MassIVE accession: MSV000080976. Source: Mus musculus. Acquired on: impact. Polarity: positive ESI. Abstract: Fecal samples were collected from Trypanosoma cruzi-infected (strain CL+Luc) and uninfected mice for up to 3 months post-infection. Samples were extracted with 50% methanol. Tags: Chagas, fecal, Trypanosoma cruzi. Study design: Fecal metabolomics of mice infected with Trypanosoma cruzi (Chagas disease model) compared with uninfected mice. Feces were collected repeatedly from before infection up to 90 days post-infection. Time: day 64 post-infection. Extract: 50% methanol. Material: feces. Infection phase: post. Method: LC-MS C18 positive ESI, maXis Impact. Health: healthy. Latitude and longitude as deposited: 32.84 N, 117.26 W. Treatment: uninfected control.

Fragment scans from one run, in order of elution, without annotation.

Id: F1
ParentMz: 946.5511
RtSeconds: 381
masses: [263.142, 315.173, 462.240, 577.305, 412.227, 831.464, 569.336, 287.178, 525.307, 229.158, 716.402, 428.256, 541.339, 384.229, 578.304, 463.244, 717.406, 497.317, 832.463, 438.244, 116.075, 456.249]
heights: [100, 88, 86, 74, 68, 67, 61, 55, 53, 53, 50, 49, 46, 42, 30, 29, 27, 27, 26, 26, 26, 25]

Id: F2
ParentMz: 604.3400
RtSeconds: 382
masses: [214.051, 413.269, 414.272, 215.054, 431.280, 146.064, 192.066, 121.106, 165.094]
heights: [100, 44, 14, 13, 7, 5, 4, 4, 3]

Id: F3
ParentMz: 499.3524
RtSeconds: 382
masses: [497.317, 497.803, 333.242, 461.291, 461.793, 131.076, 479.322, 157.104, 137.066, 496.316, 497.225, 184.076, 159.120, 233.194, 195.006, 221.124, 462.297, 95.091, 275.207]
heights: [100, 31, 19, 18, 12, 8, 7, 7, 6, 6, 6, 6, 6, 5, 5, 5, 5, 5, 5]

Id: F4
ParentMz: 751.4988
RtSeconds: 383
masses: [679.462, 680.465, 131.075, 681.469]
heights: [100, 37, 25, 10]

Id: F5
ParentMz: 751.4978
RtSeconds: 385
masses: [679.461, 680.466, 131.075, 681.468, 679.401]
heights: [100, 35, 26, 9, 8]

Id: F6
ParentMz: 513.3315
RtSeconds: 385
masses: [511.306, 493.291, 413.233, 495.306, 411.253, 494.296, 414.227, 496.315, 133.106, 413.341, 151.080, 412.249, 439.252]
heights: [100, 27, 17, 12, 11, 10, 5, 4, 4, 4, 3, 3, 3]

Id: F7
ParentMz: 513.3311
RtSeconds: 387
masses: [511.306, 493.293, 495.310, 510.298, 413.231, 411.251, 109.105, 147.115, 97.069, 240.166]
heights: [100, 12, 6, 6, 5, 5, 5, 4, 4, 4]

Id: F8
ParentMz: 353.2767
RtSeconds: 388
masses: [179.039, 197.048, 180.040, 165.094]
heights: [100, 6, 5, 4]

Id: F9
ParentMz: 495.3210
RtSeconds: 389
masses: [411.256, 327.195, 355.191, 412.256, 165.095, 328.204, 477.310, 493.300, 333.241, 191.106, 356.193, 393.242, 135.123, 184.078, 149.135, 243.104, 222.134, 341.176, 211.149, 109.105, 326.189, 337.212]
heights: [100, 49, 40, 31, 27, 15, 12, 10, 10, 10, 9, 8, 8, 8, 8, 7, 7, 7, 6, 6, 6, 6]

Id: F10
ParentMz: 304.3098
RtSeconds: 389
masses: [212.241, 91.060, 213.244, 92.064, 135.122, 254.286, 109.107, 95.091, 121.107, 137.138, 284.297]
heights: [100, 88, 9, 8, 7, 6, 5, 5, 4, 4, 3]

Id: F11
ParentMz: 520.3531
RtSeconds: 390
masses: [184.078, 104.112, 125.005, 185.081, 86.102, 502.333]
heights: [100, 25, 6, 6, 4, 4]

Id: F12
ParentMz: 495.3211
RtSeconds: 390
masses: [411.253, 327.196, 355.191, 412.256, 328.200, 165.094, 477.298, 478.303, 135.123, 184.077, 493.324, 147.117, 205.118, 222.134, 337.278, 413.264, 493.258, 356.194, 393.240, 341.178, 160.123, 258.121]
heights: [100, 64, 49, 29, 28, 23, 22, 14, 12, 12, 10, 9, 8, 8, 8, 7, 7, 7, 7, 6, 6, 6]

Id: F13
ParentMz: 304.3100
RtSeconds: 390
masses: [91.060, 212.241, 213.245, 284.300, 92.064, 254.293, 121.107, 107.090, 79.060, 266.288, 167.030, 95.089]
heights: [100, 79, 20, 11, 9, 8, 6, 4, 4, 4, 3, 3]

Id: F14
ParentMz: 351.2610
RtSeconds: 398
masses: [349.238, 121.033, 325.210, 343.217, 333.177, 151.045, 123.048, 179.038, 123.084, 178.053, 131.090, 259.090, 196.069]
heights: [100, 14, 13, 10, 10, 9, 9, 8, 8, 7, 6, 6, 6]

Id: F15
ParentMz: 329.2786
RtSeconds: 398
masses: [95.091, 109.106, 81.076, 121.107, 107.091, 123.122, 135.121, 133.107, 93.075, 279.237, 149.138, 161.137, 261.223, 147.121, 155.111, 119.091, 145.105, 131.089, 79.060, 173.126, 139.116, 67.061]
heights: [100, 81, 67, 51, 38, 34, 33, 33, 33, 32, 31, 31, 28, 27, 25, 24, 23, 21, 19, 17, 17, 16]

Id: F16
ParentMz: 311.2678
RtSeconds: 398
masses: [95.091, 81.076, 109.106, 93.075, 135.121, 133.106, 121.106, 145.106, 165.095, 107.091, 105.075, 147.122, 161.138, 79.060, 151.116, 123.123, 67.061, 131.090, 149.136, 135.085, 261.227, 137.101]
heights: [100, 70, 63, 44, 42, 38, 37, 32, 31, 31, 28, 28, 27, 24, 21, 18, 18, 17, 16, 15, 14, 13]

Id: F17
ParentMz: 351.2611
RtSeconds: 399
masses: [123.049, 333.245, 305.252, 349.237, 124.052, 137.065, 111.050, 149.065, 163.079]
heights: [100, 14, 8, 8, 6, 6, 4, 4, 4]

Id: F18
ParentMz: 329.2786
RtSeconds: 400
masses: [95.091, 109.106, 81.076, 135.121, 121.107, 107.090, 161.136, 261.224, 123.122, 93.075, 133.107, 147.122, 131.089, 149.137, 119.091, 279.235, 145.106, 155.111, 173.124, 159.123, 105.075, 67.061]
heights: [100, 88, 84, 46, 41, 38, 31, 31, 31, 30, 30, 29, 26, 24, 24, 24, 21, 21, 20, 18, 18, 18]

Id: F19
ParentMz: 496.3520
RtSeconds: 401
masses: [184.078, 104.112, 86.102, 313.277, 125.006, 185.081, 478.331, 327.195]
heights: [100, 20, 6, 5, 5, 5, 3, 3]

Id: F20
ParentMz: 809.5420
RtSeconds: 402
masses: [737.505, 483.309, 131.074, 738.508, 351.253, 132.079, 807.510, 484.314, 739.502, 335.191, 103.079]
heights: [100, 53, 52, 44, 33, 19, 16, 15, 15, 15, 14]

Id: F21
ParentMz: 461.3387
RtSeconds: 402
masses: [151.080, 191.110, 149.100, 152.084, 205.127, 149.136, 121.105, 411.363, 165.096, 132.104, 86.103, 173.138, 135.121, 177.096, 147.118, 175.149, 217.129, 123.121, 203.186, 95.090, 315.230, 143.088]
heights: [100, 40, 18, 18, 14, 13, 13, 13, 12, 10, 10, 9, 8, 8, 8, 8, 7, 7, 7, 7, 6, 6]

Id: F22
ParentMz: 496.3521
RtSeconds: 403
masses: [184.078, 104.113, 125.004, 185.081, 493.297, 313.275, 258.113, 494.298, 478.327, 86.102]
heights: [100, 27, 7, 7, 6, 5, 4, 4, 3, 3]

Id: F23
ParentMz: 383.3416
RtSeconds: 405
masses: [157.106, 145.106, 159.121, 147.121, 133.105, 161.138, 365.324, 335.192, 173.136, 131.090, 199.152, 281.230, 109.105, 213.168, 135.123, 143.090, 107.091, 185.138, 171.122, 119.090, 81.076, 95.091]
heights: [100, 94, 73, 67, 60, 44, 37, 36, 32, 31, 31, 28, 28, 26, 26, 23, 23, 21, 20, 20, 20, 19]

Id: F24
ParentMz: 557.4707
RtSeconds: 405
masses: [555.342, 119.089, 539.451, 95.092, 175.152, 133.107, 387.324, 555.856, 521.437, 540.449, 81.074, 163.117, 311.243, 173.142, 555.400, 217.198, 331.261, 93.074, 242.285, 147.124, 259.212, 401.355]
heights: [100, 94, 91, 68, 64, 56, 56, 53, 52, 51, 50, 48, 46, 45, 44, 43, 42, 40, 38, 37, 35, 35]

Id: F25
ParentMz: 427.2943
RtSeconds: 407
masses: [149.101, 189.131, 424.345, 425.344, 161.138, 175.117, 165.096, 151.080, 191.110, 147.122, 85.034, 133.107, 119.090, 109.106, 121.103, 203.149, 145.105, 83.091, 159.115, 215.149]
heights: [100, 30, 20, 18, 16, 16, 15, 14, 12, 12, 11, 10, 9, 9, 8, 8, 8, 7, 7, 7]

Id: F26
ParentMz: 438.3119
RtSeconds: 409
masses: [266.287, 267.291, 284.299, 165.096, 364.264, 155.015, 140.075, 173.018, 133.105, 189.013, 95.092, 149.101, 145.105, 98.991, 191.111, 159.122, 203.023, 187.029, 159.002, 335.172, 420.290, 191.001]
heights: [100, 31, 25, 19, 11, 8, 7, 7, 6, 6, 6, 5, 5, 5, 5, 4, 4, 4, 4, 4, 4, 4]

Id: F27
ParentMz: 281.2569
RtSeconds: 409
masses: [95.091, 109.106, 81.076, 133.105, 93.075, 147.121, 83.091, 121.106, 119.090, 107.090, 105.075, 97.106, 91.060, 135.121, 123.121, 79.060, 161.137, 149.137, 67.061, 111.122, 137.137, 111.085]
heights: [100, 72, 64, 55, 47, 47, 46, 37, 36, 36, 36, 33, 32, 29, 25, 24, 21, 21, 18, 17, 16, 15]

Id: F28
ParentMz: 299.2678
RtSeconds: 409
masses: [95.091, 81.076, 109.106, 121.106, 133.106, 107.091, 83.091, 135.121, 97.106, 147.121, 93.075, 149.137, 119.090, 161.137, 105.075, 123.122, 175.152, 91.060, 163.152, 69.077, 79.060, 263.241]
heights: [100, 55, 53, 51, 47, 43, 38, 37, 36, 35, 32, 31, 31, 28, 26, 25, 21, 21, 20, 18, 17, 14]

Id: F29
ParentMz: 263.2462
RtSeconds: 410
masses: [95.090, 81.076, 109.106, 93.075, 135.122, 133.106, 245.229, 107.090, 105.075, 161.137, 121.105, 79.060, 91.059, 149.136, 147.121, 119.090, 123.122, 175.153, 67.062, 163.154, 97.069, 83.091]
heights: [100, 87, 70, 62, 48, 43, 43, 43, 36, 35, 34, 31, 30, 27, 25, 20, 17, 17, 15, 15, 13, 12]

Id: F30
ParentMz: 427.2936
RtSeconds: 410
masses: [355.217, 165.096, 151.080, 149.100, 337.207, 147.121, 191.109, 161.136, 189.131, 271.209, 149.137, 424.343, 425.268, 425.342, 123.123, 105.075, 356.227, 172.125, 175.115, 133.107, 109.106, 201.164]
heights: [100, 98, 97, 95, 81, 75, 58, 56, 43, 41, 39, 37, 36, 36, 33, 31, 29, 28, 28, 25, 24, 24]

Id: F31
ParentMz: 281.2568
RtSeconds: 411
masses: [95.091, 81.076, 109.106, 133.105, 121.106, 83.091, 93.075, 97.106, 147.121, 107.090, 119.090, 135.121, 105.075, 69.076, 79.060, 91.059, 161.137, 149.137, 123.121, 137.137, 163.152, 245.229]
heights: [100, 84, 71, 50, 48, 45, 42, 42, 41, 38, 38, 36, 33, 31, 26, 25, 25, 25, 23, 21, 18, 15]

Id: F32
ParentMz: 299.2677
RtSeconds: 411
masses: [95.091, 109.106, 81.076, 107.090, 83.091, 121.106, 133.106, 97.106, 93.075, 135.121, 147.121, 119.090, 149.137, 123.121, 161.137, 105.075, 69.076, 91.060, 163.152, 97.070, 79.060, 175.152]
heights: [100, 65, 63, 46, 45, 45, 44, 39, 38, 37, 36, 33, 32, 27, 26, 25, 23, 21, 20, 19, 18, 18]

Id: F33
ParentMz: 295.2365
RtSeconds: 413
masses: [151.117, 179.147, 93.075, 95.091, 79.060, 109.106, 107.091, 91.060, 161.136, 81.076, 119.090, 135.121, 121.105, 133.107, 105.075, 153.133, 277.220, 163.115, 97.070, 149.029, 95.054, 99.085]
heights: [100, 84, 55, 54, 44, 44, 42, 40, 40, 39, 39, 36, 34, 33, 32, 29, 26, 25, 25, 24, 17, 14]

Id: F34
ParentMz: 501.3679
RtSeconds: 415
masses: [499.377, 499.333, 498.365, 159.125, 499.274, 498.331, 321.136, 86.103, 202.128, 498.294, 147.091, 443.258, 466.303, 439.319, 371.215]
heights: [100, 18, 12, 9, 9, 8, 8, 7, 5, 5, 5, 5, 4, 4, 4]

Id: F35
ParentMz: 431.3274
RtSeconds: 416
masses: [271.209, 253.198, 272.211, 157.106, 254.201, 413.307, 147.121, 159.120, 121.105, 255.213, 175.116, 145.105, 109.105, 171.122, 133.105, 273.223, 414.308, 355.264, 211.151, 143.090, 135.121, 173.138]
heights: [100, 77, 22, 21, 19, 19, 15, 13, 13, 12, 9, 7, 7, 7, 7, 6, 6, 5, 5, 4, 4, 4]

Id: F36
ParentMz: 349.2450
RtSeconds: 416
masses: [123.051, 235.098, 196.065, 151.081, 109.107, 209.118, 163.079, 291.162]
heights: [100, 99, 57, 56, 56, 53, 47, 47]

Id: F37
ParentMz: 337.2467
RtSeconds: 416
masses: [123.049, 137.065, 305.215, 319.194, 277.221, 124.052, 261.102, 165.097, 93.075, 149.066]
heights: [100, 11, 10, 6, 5, 5, 5, 4, 4, 3]

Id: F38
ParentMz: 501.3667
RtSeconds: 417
masses: [498.329, 499.376, 499.338, 498.282, 419.224]
heights: [100, 38, 30, 7, 3]

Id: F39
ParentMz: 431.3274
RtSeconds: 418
masses: [271.209, 253.198, 272.213, 157.106, 413.309, 254.201, 147.122, 159.121, 133.106, 175.115, 121.106, 171.122, 273.222, 355.267, 414.309, 145.104, 255.210, 151.117, 173.137, 197.138, 163.116, 211.153]
heights: [100, 75, 25, 19, 17, 16, 16, 13, 10, 10, 10, 7, 7, 7, 6, 5, 5, 5, 5, 4, 4, 4]

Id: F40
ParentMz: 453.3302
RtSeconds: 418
masses: [115.041, 361.273, 165.096, 135.122, 137.063, 159.121, 191.115, 362.271, 149.138, 147.122, 189.128, 173.139, 83.090, 97.104, 177.097, 175.114, 205.125, 121.102, 136.127, 145.105, 189.169, 321.206]
heights: [100, 45, 44, 22, 20, 16, 12, 12, 10, 9, 9, 9, 8, 8, 8, 8, 8, 8, 8, 8, 8, 8]

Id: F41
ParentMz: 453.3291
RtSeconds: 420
masses: [165.095, 115.042, 317.249, 151.080, 205.123, 203.110, 135.124, 161.130, 191.112, 95.091, 81.077, 119.090, 361.280, 451.290, 203.181, 357.279, 107.094]
heights: [100, 58, 29, 28, 26, 25, 21, 20, 20, 17, 16, 16, 14, 14, 14, 12, 12]

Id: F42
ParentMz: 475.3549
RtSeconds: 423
masses: [165.095, 231.143, 205.127, 135.120, 203.110, 149.101, 109.105, 95.091, 166.100, 189.134, 217.126, 189.097, 147.122, 149.137, 139.029, 121.105, 191.113, 152.037, 473.309, 232.143, 81.073, 119.091]
heights: [100, 20, 19, 16, 15, 14, 12, 11, 10, 9, 9, 8, 8, 8, 8, 8, 7, 7, 7, 6, 6, 6]

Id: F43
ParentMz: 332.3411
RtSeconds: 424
masses: [240.272, 91.060, 241.274, 92.063, 81.077]
heights: [100, 43, 23, 6, 5]

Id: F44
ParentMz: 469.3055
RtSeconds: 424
masses: [155.015, 98.989, 429.298, 173.025, 346.206, 467.298, 290.146, 229.053, 156.019, 401.253, 117.000, 358.204, 466.313]
heights: [100, 33, 13, 8, 7, 7, 6, 6, 5, 4, 4, 3, 3]

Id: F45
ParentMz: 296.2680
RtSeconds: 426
masses: [278.251, 110.066, 279.253, 95.092, 250.257, 109.105, 109.058, 81.077, 93.076, 121.107, 147.122, 99.085, 133.106, 107.089]
heights: [100, 24, 15, 12, 10, 5, 5, 5, 4, 4, 4, 4, 4, 3]

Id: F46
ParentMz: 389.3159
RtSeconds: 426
masses: [371.298, 135.122, 147.122, 161.136, 215.184, 149.137, 372.303, 109.107, 133.105, 107.090, 187.153, 121.106, 119.090, 145.106, 105.074, 201.169, 189.167, 175.154, 339.271, 93.075, 235.174, 243.213]
heights: [100, 63, 59, 54, 46, 41, 39, 38, 36, 35, 34, 34, 33, 30, 29, 28, 27, 25, 24, 24, 24, 23]

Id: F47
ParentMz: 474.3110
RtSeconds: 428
masses: [438.287, 165.096, 438.795, 131.077, 439.293, 201.099, 135.123, 147.120, 155.017, 230.120, 159.121, 194.109, 461.268, 174.096, 251.114, 121.106, 415.212, 451.273, 119.090, 109.106, 345.187, 189.168]
heights: [100, 83, 63, 38, 34, 29, 24, 22, 17, 17, 16, 16, 16, 16, 14, 14, 14, 14, 13, 13, 13, 13]

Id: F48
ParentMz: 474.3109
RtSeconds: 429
masses: [438.289, 165.097, 438.792, 131.074, 205.128, 201.101, 230.122, 439.290, 170.122, 299.155, 194.112, 147.123, 109.104, 135.120, 159.122, 203.117, 177.095, 98.991]
heights: [100, 51, 47, 26, 19, 18, 18, 17, 14, 11, 11, 11, 10, 10, 9, 9, 8, 8]

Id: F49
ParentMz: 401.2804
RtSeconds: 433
masses: [151.080, 191.110, 205.127, 152.083, 177.095, 135.121, 192.117, 149.137, 206.126, 135.085, 123.085, 203.112]
heights: [100, 43, 18, 14, 7, 5, 5, 5, 4, 4, 3, 3]

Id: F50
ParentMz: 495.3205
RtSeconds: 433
masses: [155.014, 98.990, 173.025, 493.291, 229.051, 156.019, 81.076, 95.091, 137.136]
heights: [100, 33, 13, 9, 8, 5, 5, 3, 3]

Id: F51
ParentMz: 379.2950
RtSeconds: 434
masses: [123.049, 361.276, 333.278, 124.052, 137.064]
heights: [100, 16, 11, 7, 5]

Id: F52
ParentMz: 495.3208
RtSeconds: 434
masses: [155.015, 98.990, 173.025, 229.049, 493.288, 95.091, 156.017, 109.106, 117.000]
heights: [100, 34, 12, 6, 6, 5, 4, 3, 3]

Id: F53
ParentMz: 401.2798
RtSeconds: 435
masses: [151.080, 191.110, 205.126, 152.082, 206.129, 95.091, 135.119, 147.122, 149.136, 107.091, 176.086, 219.181, 201.169, 105.077]
heights: [100, 46, 18, 16, 9, 9, 9, 8, 7, 7, 5, 5, 5, 4]

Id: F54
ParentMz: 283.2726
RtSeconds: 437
masses: [135.121, 107.091, 83.091, 121.106, 93.075, 149.137, 95.091, 97.106, 97.070, 81.076, 139.117, 109.106, 153.132, 111.086, 163.152, 69.076, 79.060, 125.101, 177.168, 111.122, 191.183, 181.164]
heights: [100, 87, 86, 85, 80, 73, 71, 69, 60, 52, 45, 45, 37, 36, 36, 36, 33, 30, 24, 22, 21, 17]

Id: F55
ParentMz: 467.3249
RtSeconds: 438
masses: [317.249, 318.252, 194.132, 465.305, 193.124, 151.079, 261.189]
heights: [100, 19, 7, 3, 3, 3, 3]

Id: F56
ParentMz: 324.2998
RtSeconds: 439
masses: [95.091, 306.283, 81.076, 109.106, 133.106, 307.269, 93.075, 67.061, 121.106, 107.091, 79.060, 147.121, 119.091, 123.122, 62.067, 161.137, 83.092, 105.075, 135.121, 91.060, 97.071, 263.241]
heights: [100, 84, 70, 59, 32, 31, 31, 29, 25, 23, 21, 21, 20, 20, 18, 18, 18, 17, 17, 15, 15, 13]

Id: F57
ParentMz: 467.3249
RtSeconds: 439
masses: [317.248, 318.252, 465.299, 151.080, 464.304, 315.235, 194.131, 135.119, 173.061, 133.105]
heights: [100, 14, 8, 6, 5, 5, 4, 4, 3, 3]

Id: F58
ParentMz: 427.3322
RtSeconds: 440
masses: [151.080, 191.111, 357.236, 152.084, 339.223, 165.095, 205.127, 177.095, 135.123, 375.246, 123.122, 271.212, 109.106, 192.117, 95.093, 133.105, 149.137, 135.086, 153.134]
heights: [100, 22, 13, 12, 11, 9, 8, 7, 6, 6, 4, 4, 4, 3, 3, 3, 3, 3, 3]

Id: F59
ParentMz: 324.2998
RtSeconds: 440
masses: [95.091, 81.076, 306.282, 109.106, 93.075, 133.106, 307.270, 67.061, 79.060, 123.121, 105.075, 121.106, 91.060, 107.091, 119.090, 147.121, 83.091, 62.067, 69.076, 263.241, 161.137, 186.227]
heights: [100, 73, 72, 53, 30, 25, 25, 23, 22, 21, 20, 20, 19, 17, 17, 16, 15, 14, 13, 12, 11, 11]

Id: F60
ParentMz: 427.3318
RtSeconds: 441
masses: [151.080, 191.111, 339.222, 357.234, 95.090, 271.207, 152.083, 135.123, 107.090, 153.060, 375.243, 165.095, 161.139, 205.126, 109.107, 159.121, 217.126, 203.186, 177.095, 231.142, 192.109, 253.199]
heights: [100, 26, 18, 11, 11, 10, 9, 9, 8, 7, 6, 6, 6, 5, 5, 5, 5, 5, 5, 5, 4, 4]

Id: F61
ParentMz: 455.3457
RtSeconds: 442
masses: [115.041, 363.294, 121.107, 145.107, 151.079, 165.095, 233.142, 109.107, 135.121, 453.261, 157.104]
heights: [100, 28, 14, 12, 11, 11, 7, 7, 7, 7, 7]

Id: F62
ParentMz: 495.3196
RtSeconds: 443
masses: [155.014, 98.990, 131.075, 173.027, 493.291, 229.050, 403.232, 327.186, 461.267, 132.077, 95.089, 116.999, 389.252, 147.122, 103.082, 99.086, 109.107, 315.229]
heights: [100, 44, 42, 22, 18, 12, 9, 9, 9, 7, 7, 7, 7, 6, 6, 6, 6, 6]

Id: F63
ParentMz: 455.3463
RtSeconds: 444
masses: [115.041, 165.094, 363.282, 95.091, 107.088, 189.173, 149.102, 199.152, 453.273, 135.118, 173.134, 121.108, 119.090, 109.107, 243.137, 161.136, 116.045]
heights: [100, 23, 22, 14, 12, 12, 12, 12, 11, 11, 11, 10, 9, 9, 9, 8, 8]
